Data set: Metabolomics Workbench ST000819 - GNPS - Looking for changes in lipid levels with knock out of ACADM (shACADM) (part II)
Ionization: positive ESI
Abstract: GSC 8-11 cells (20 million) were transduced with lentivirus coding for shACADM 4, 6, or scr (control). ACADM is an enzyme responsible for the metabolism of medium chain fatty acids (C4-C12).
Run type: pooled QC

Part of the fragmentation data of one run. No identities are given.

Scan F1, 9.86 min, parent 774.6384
MAIN PEAKS [>15%]:
774.642, 757.614, 481.403, 165.091
OTHER PEAKS [<15%]:
697.595, 501.432, 453.433, 429.372, 269.227

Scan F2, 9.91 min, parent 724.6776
MAIN PEAKS [>15%]:
724.679, 707.652, 549.488, 479.447, 453.427, 451.416
OTHER PEAKS [<15%]:
707.505, 689.621, 563.570, 549.510, 521.453, 481.471, 425.406, 425.391, 407.376, 407.352, 361.278, 88.112, 71.089

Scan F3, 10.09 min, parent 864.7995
MAIN PEAKS [>15%]:
864.791
OTHER PEAKS [<15%]:
847.785, 782.548, 745.624, 591.517, 88.113, 59.065

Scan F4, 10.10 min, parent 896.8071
MAIN PEAKS [>15%]:
879.743, 625.518, 623.503, 601.518, 599.502, 597.486, 577.518, 575.502, 573.486, 549.487
OTHER PEAKS [<15%]:
893.890, 861.732, 651.533, 627.533, 603.533, 571.471, 547.470, 523.471, 339.287, 337.274, 313.269, 311.258, 287.236, 285.232, 269.226, 203.178, 201.162

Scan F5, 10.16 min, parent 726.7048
MAIN PEAKS [>15%]:
726.701, 481.463, 453.430
OTHER PEAKS [<15%]:
709.671, 551.502, 523.472, 509.487

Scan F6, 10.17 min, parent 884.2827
MAIN PEAKS [>15%]:
884.283, 580.829, 579.820
OTHER PEAKS [<15%]:
881.412, 867.747, 613.886, 612.886, 611.878, 610.868, 582.841, 581.831, 578.815, 563.498, 537.482

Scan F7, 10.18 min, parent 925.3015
MAIN PEAKS [>15%]:
925.312, 907.764, 603.517, 602.517, 601.511
OTHER PEAKS [<15%]:
673.510, 653.533, 651.524, 650.514, 649.518, 627.519, 626.525, 625.526, 625.495, 624.514, 604.529, 604.508, 600.534, 600.496, 599.497, 598.505, 579.506, 578.519, 577.516, 577.495, 549.486, 313.266, 59.063

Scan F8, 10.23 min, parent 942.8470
MAIN PEAKS [>15%]:
942.839
OTHER PEAKS [<15%]:
939.823, 551.518, 551.499, 88.113, 88.077, 59.063

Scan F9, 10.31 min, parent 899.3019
MAIN PEAKS [>15%]:
899.307, 881.758, 625.518, 599.504, 578.523, 577.517
OTHER PEAKS [<15%]:
882.758, 629.550, 628.542, 627.533, 626.524, 611.877, 610.872, 601.516, 600.505, 597.490, 596.853, 595.849, 594.847, 575.502, 551.502, 549.488, 523.469, 339.289, 313.273, 287.237, 269.226, 203.179

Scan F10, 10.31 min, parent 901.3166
MAIN PEAKS [>15%]:
901.318, 612.886, 596.856
OTHER PEAKS [<15%]:
884.760, 883.767, 628.528, 627.524, 626.525, 625.511, 613.891, 603.530, 602.530, 601.510, 600.498, 598.864, 597.862, 595.848, 580.531, 579.526, 578.523, 577.511, 576.507, 575.510, 552.515, 340.284, 339.290, 313.269, 288.239

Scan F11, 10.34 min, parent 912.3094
MAIN PEAKS [>15%]:
912.313, 610.873, 609.867, 608.860, 607.854
OTHER PEAKS [<15%]:
613.890, 612.884, 611.877, 606.845

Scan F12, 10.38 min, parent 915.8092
MAIN PEAKS [>15%]:
915.810, 613.890, 612.884, 611.878, 610.872
OTHER PEAKS [<15%]:
614.892, 609.864

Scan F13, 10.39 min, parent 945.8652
MAIN PEAKS [>15%]:
945.866, 88.114
OTHER PEAKS [<15%]:
942.875, 942.815, 879.748, 612.870, 611.893, 611.867, 89.117

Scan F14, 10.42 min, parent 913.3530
MAIN PEAKS [>15%]:
613.889, 612.885, 611.879, 610.873, 609.866, 608.860
OTHER PEAKS [<15%]:
614.899, 607.851

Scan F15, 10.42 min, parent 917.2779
MAIN PEAKS [>15%]:
613.890, 612.883, 611.879
OTHER PEAKS [<15%]:
914.399, 614.895

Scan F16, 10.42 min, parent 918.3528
MAIN PEAKS [>15%]:
918.346, 614.896, 613.889, 612.884
OTHER PEAKS [<15%]:
915.406, 615.898, 611.878

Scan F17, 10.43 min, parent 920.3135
MAIN PEAKS [>15%]:
615.898, 614.895, 613.892
OTHER PEAKS [<15%]:
616.901, 612.887

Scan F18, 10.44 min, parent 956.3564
MAIN PEAKS [>15%]:
956.360
OTHER PEAKS [<15%]:
699.537, 673.524, 671.500, 59.063

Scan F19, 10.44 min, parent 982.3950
MAIN PEAKS [>15%]:
982.393
OTHER PEAKS [<15%]:
965.713, 924.330, 924.303, 923.314, 922.270, 922.142, 725.548, 703.568, 699.529, 504.132, 429.088, 88.113

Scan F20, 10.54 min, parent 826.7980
MAIN PEAKS [>15%]:
581.542, 553.508, 552.505, 551.502
OTHER PEAKS [<15%]:
580.535, 579.535, 525.477, 524.476, 523.468

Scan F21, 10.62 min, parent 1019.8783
MAIN PEAKS [>15%]:
1019.871, 934.788
OTHER PEAKS [<15%]:
983.788, 975.793, 961.714, 959.789, 959.737, 959.630, 937.806, 937.776, 869.800, 628.549, 88.113, 59.064

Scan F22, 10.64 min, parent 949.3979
MAIN PEAKS [>15%]:
949.398, 645.944, 644.938, 612.884
OTHER PEAKS [<15%]:
646.963, 646.948, 643.938, 614.888, 613.890, 611.864

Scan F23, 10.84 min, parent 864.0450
MAIN PEAKS [>15%]:
846.798, 590.558, 589.554, 578.520, 564.542, 563.538
OTHER PEAKS [<15%]:
618.586, 605.538, 604.533, 592.578, 577.520

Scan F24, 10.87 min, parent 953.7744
MAIN PEAKS [>15%]:
953.776, 871.770
OTHER PEAKS [<15%]:
868.781

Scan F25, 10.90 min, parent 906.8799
MAIN PEAKS [>15%]:
661.616, 633.581, 607.567, 605.549, 579.535, 551.503, 88.113
OTHER PEAKS [<15%]:
619.567, 577.517, 523.472

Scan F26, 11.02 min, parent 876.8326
MAIN PEAKS [>15%]:
876.821, 603.560, 589.555, 577.537, 430.376, 429.374
OTHER PEAKS [<15%]:
859.819, 859.769, 858.741, 691.658, 631.607, 617.583, 617.556, 605.585, 591.562, 591.519, 579.570, 575.527, 565.553, 563.538, 551.541, 549.523, 537.537, 535.514, 448.390, 447.381, 166.096, 165.090

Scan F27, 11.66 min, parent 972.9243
MAIN PEAKS [>15%]:
972.931, 955.907, 699.665, 673.649, 647.631
OTHER PEAKS [<15%]:
727.692, 701.680, 675.664, 671.637, 645.621, 619.606, 603.533, 577.518, 575.502

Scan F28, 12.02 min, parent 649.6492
MAIN PEAKS [>15%]:
649.647, 562.400
OTHER PEAKS [<15%]:
631.611, 576.416, 88.112, 85.102

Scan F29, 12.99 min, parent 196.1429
MAIN PEAKS [>15%]:
196.143, 154.977, 113.951
OTHER PEAKS [<15%]:
179.095, 161.094, 154.097, 151.093, 137.106, 131.963, 112.051, 73.030, 71.941, 69.964, 59.053, 54.941

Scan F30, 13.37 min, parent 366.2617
MAIN PEAKS [>15%]:
366.264, 279.093, 88.113
OTHER PEAKS [<15%]:
349.261, 331.254, 223.108, 201.046

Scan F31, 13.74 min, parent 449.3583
MAIN PEAKS [>15%]:
59.064
OTHER PEAKS [<15%]:
88.114

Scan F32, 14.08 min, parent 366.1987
MAIN PEAKS [>15%]:
366.199, 279.094, 88.113
OTHER PEAKS [<15%]:
331.254, 223.108, 201.046

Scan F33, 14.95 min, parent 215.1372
MAIN PEAKS [>15%]:
173.128, 154.977, 131.961, 113.951
OTHER PEAKS [<15%]:
198.127, 198.109, 197.116, 197.084, 180.069, 179.108, 174.007, 173.987, 173.090, 172.985, 156.083, 155.998, 155.110, 155.074, 151.110, 133.100, 131.082, 123.080, 102.127, 89.035, 88.113, 71.941, 69.963, 59.064

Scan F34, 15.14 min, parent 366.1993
MAIN PEAKS [>15%]:
366.199, 279.093, 88.113
OTHER PEAKS [<15%]:
349.243, 331.257, 223.107, 201.047

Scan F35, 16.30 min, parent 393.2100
MAIN PEAKS [>15%]:
393.209, 151.028, 150.026, 149.023
OTHER PEAKS [<15%]:
333.021, 332.952, 315.926, 315.013, 314.928, 297.916, 287.893, 281.164, 280.161, 272.948, 263.154, 262.147, 255.901, 169.039, 168.037, 167.034, 113.133, 88.113, 72.091, 71.088, 57.072

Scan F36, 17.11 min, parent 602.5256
MAIN PEAKS [>15%]:
602.518, 88.113
OTHER PEAKS [<15%]:
212.118

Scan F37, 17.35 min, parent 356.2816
MAIN PEAKS [>15%]:
339.343, 227.128, 102.129, 88.114
OTHER PEAKS [<15%]:
339.293, 339.250, 339.206, 321.254, 321.166, 297.152, 296.043, 295.967, 279.233, 260.936, 253.143, 249.184, 242.924, 233.154, 165.092, 161.097, 121.065, 102.092, 74.098, 59.063

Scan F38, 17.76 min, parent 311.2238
MAIN PEAKS [>15%]:
294.207, 294.178, 293.211, 277.182, 276.196, 275.199, 251.021, 247.213, 221.118, 207.026, 88.113
OTHER PEAKS [<15%]:
293.243, 276.163, 269.996, 251.048, 238.113, 237.111, 226.110, 224.172, 220.133, 210.163, 210.109, 195.174, 191.013, 168.102, 164.982, 123.078, 59.062

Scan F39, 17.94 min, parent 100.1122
MAIN PEAKS [>15%]:
100.114, 83.088, 55.059
OTHER PEAKS [<15%]:
59.053, 58.064

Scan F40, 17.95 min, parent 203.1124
MAIN PEAKS [>15%]:
203.116, 186.114, 185.076, 168.111, 143.055, 143.018, 101.009, 83.000
OTHER PEAKS [<15%]:
188.137, 186.070, 173.103, 168.077, 161.095, 151.080, 151.072, 144.057, 141.093, 139.076, 125.061, 125.022, 123.080, 116.069, 111.006, 105.069, 102.969, 102.128, 83.998, 79.056

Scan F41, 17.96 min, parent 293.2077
MAIN PEAKS [>15%]:
293.208
OTHER PEAKS [<15%]:
256.974, 256.958, 237.113, 233.078, 233.049, 214.959, 210.164, 210.084, 209.112, 192.073, 173.005, 158.998, 149.096, 135.076, 121.104, 112.986, 107.088, 102.127, 101.061, 101.055, 98.981, 93.066, 88.114, 84.085, 79.051

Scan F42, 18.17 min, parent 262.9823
MAIN PEAKS [>15%]:
262.982, 203.112, 203.074, 203.039, 143.054, 143.017, 132.139, 104.991, 101.009, 83.000
OTHER PEAKS [<15%]:
246.095, 222.069, 221.095, 219.133, 180.978, 162.029, 162.003, 161.062, 161.027, 157.052, 142.981, 142.034, 125.044, 119.019, 118.133, 102.968, 101.951, 98.978

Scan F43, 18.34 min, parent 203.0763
MAIN PEAKS [>15%]:
203.072, 186.114, 143.055, 143.018, 101.009, 82.999
OTHER PEAKS [<15%]:
186.079, 185.080, 175.086, 173.106, 168.101, 161.995, 161.971, 161.067, 159.093, 156.082, 151.076, 147.086, 143.119, 143.034, 125.026, 123.080, 102.970, 102.093, 102.010, 101.973, 95.088, 84.002

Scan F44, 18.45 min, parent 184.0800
MAIN PEAKS [>15%]:
184.079, 143.057, 124.024, 101.108, 101.009, 84.083, 82.999
OTHER PEAKS [<15%]:
167.075, 166.084, 143.034, 143.019, 142.093, 142.037, 125.107, 125.001, 119.021, 111.009, 101.951, 98.987, 86.097, 77.041, 72.052, 59.066

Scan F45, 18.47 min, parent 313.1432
MAIN PEAKS [>15%]:
313.143, 296.229, 205.084, 149.023, 91.056
OTHER PEAKS [<15%]:
296.190, 296.146, 295.234, 295.211, 278.219, 277.203, 253.034, 239.081, 212.133, 211.076, 159.112, 121.030, 110.065, 84.083, 59.065
